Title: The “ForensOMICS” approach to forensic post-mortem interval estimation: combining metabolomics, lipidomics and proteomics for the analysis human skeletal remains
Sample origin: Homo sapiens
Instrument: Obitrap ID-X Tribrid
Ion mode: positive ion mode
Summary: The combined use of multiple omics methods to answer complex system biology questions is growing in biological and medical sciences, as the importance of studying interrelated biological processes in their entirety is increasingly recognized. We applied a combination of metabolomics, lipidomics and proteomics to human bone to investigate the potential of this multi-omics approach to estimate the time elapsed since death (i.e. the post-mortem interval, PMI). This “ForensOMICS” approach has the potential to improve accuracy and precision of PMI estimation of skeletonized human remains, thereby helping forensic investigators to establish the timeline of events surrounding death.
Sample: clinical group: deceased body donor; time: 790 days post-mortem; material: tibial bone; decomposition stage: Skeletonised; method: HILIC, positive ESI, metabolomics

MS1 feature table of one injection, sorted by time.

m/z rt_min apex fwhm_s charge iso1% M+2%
640.535 6.02 1.2e5 6 1 31 -
549.266 6.02 8.3e4 7 - - -
552.483 6.02 8.2e4 27 - - -
800.559 6.02 8.0e4 21 - - -
636.779 6.02 7.8e4 7 - - -
640.403 6.02 7.2e4 8 - - -
327.381 6.02 6.5e4 12 - - -
286.139 6.03 2.7e5 9 1 10 -
270.144 6.03 1.8e5 9 - - -
308.121 6.03 1.5e5 8 - - -
317.181 6.03 1.0e5 6 - - -
638.972 6.03 8.9e4 12 - - -
389.257 6.03 8.8e4 17 - - -
546.264 6.03 8.0e4 6 - - -
285.155 6.03 7.9e4 13 - - -
484.287 6.03 6.7e4 6 - - -
880.112 6.04 1.3e5 11 2 81 -
286.187 6.04 8.2e4 4 - - -
323.132 6.04 7.9e4 12 - - -
156.102 6.04 7.3e4 11 - - -
814.073 6.05 3.4e5 6 1 25 -
835.585 6.05 3.4e5 5 2 78 -
755.530 6.05 3.4e5 11 - - -
564.358 6.05 3.3e5 6 1 27 -
579.927 6.05 3.2e5 14 - - -
734.019 6.05 3.1e5 21 2 62 -
687.431 6.05 3.0e5 6 1 38 -
513.386 6.05 3.0e5 17 2 71 -
731.457 6.05 2.8e5 5 2 84 -
563.068 6.05 2.6e5 2 - - -
709.444 6.05 2.6e5 6 2 64 -
753.470 6.05 2.5e5 5 1 35 -
775.483 6.05 2.3e5 6 - - -
491.374 6.05 2.2e5 13 - - -
799.556 6.05 2.2e5 6 - - -
778.045 6.05 2.0e5 10 2 54 -
523.335 6.05 2.0e5 9 3 55 -
857.597 6.05 1.9e5 18 2 90 -
304.299 6.05 1.9e5 10 1 25 -
577.366 6.05 1.9e5 5 - - -
577.743 6.05 1.8e5 6 - - -
772.613 6.05 1.8e5 7 - - -
819.509 6.05 1.8e5 5 - - -
821.569 6.05 1.8e5 11 - - -
578.412 6.05 1.7e5 2 - - -
327.201 6.05 1.7e5 11 - - -
843.582 6.05 1.7e5 6 2 68 -
508.659 6.05 1.7e5 15 3 73 -
582.036 6.05 1.6e5 5 - - -
550.418 6.05 1.6e5 11 - - -
814.575 6.05 1.5e5 18 2 55 -
682.998 6.05 1.5e5 2 - - -
596.711 6.05 1.5e5 5 - - -
533.340 6.05 1.4e5 4 - - -
863.535 6.05 1.4e5 5 - - -
169.097 6.05 1.4e5 7 - - -
876.660 6.05 1.4e5 11 - - -
300.201 6.05 1.3e5 10 - - -
599.880 6.05 1.3e5 6 - - -
901.624 6.05 1.3e5 6 2 94 -
423.275 6.05 1.3e5 5 - - -
583.075 6.05 1.2e5 4 3 99 -
841.522 6.05 1.2e5 2 2 88 -
467.301 6.05 1.2e5 5 2 48 -
563.736 6.05 1.2e5 5 - - -
593.087 6.05 1.2e5 6 - - -
797.496 6.05 1.2e5 11 - - -
469.360 6.05 1.2e5 4 - - -
636.445 6.05 1.2e5 9 - - -
555.854 6.05 1.2e5 8 - - -
666.421 6.05 1.2e5 4 - - -
524.282 6.05 1.1e5 9 - - -
570.457 6.05 1.1e5 3 - - -
508.456 6.05 1.1e5 2 - - -
472.251 6.05 1.1e5 6 - - -
534.387 6.05 1.1e5 5 - - -
445.288 6.05 1.1e5 8 2 50 -
865.596 6.05 1.1e5 5 - - -
684.561 6.05 1.1e5 11 - - -
993.747 6.05 1.0e5 6 - - -
539.049 6.05 1.0e5 15 - - -
371.227 6.05 9.7e4 12 - - -
506.392 6.05 9.6e4 9 - - -
680.478 6.05 9.5e4 5 - - -
171.112 6.05 9.3e4 6 - - -
668.983 6.05 9.3e4 6 - - -
744.582 6.05 9.2e4 10 1 52 -
401.262 6.05 9.1e4 6 - - -
607.763 6.05 9.0e4 5 - - -
597.750 6.05 9.0e4 8 3 115 -
924.138 6.05 8.5e4 5 2 76 -
837.089 6.05 8.4e4 4 - - -
784.489 6.05 8.2e4 6 - - -
452.394 6.05 7.7e4 4 - - -
885.548 6.05 7.4e4 9 - - -
910.122 6.05 7.3e4 5 - - -
653.413 6.05 7.1e4 11 - - -
665.796 6.05 6.7e4 5 - - -
642.111 6.05 6.6e4 4 - - -
697.440 6.05 6.6e4 23 - - -
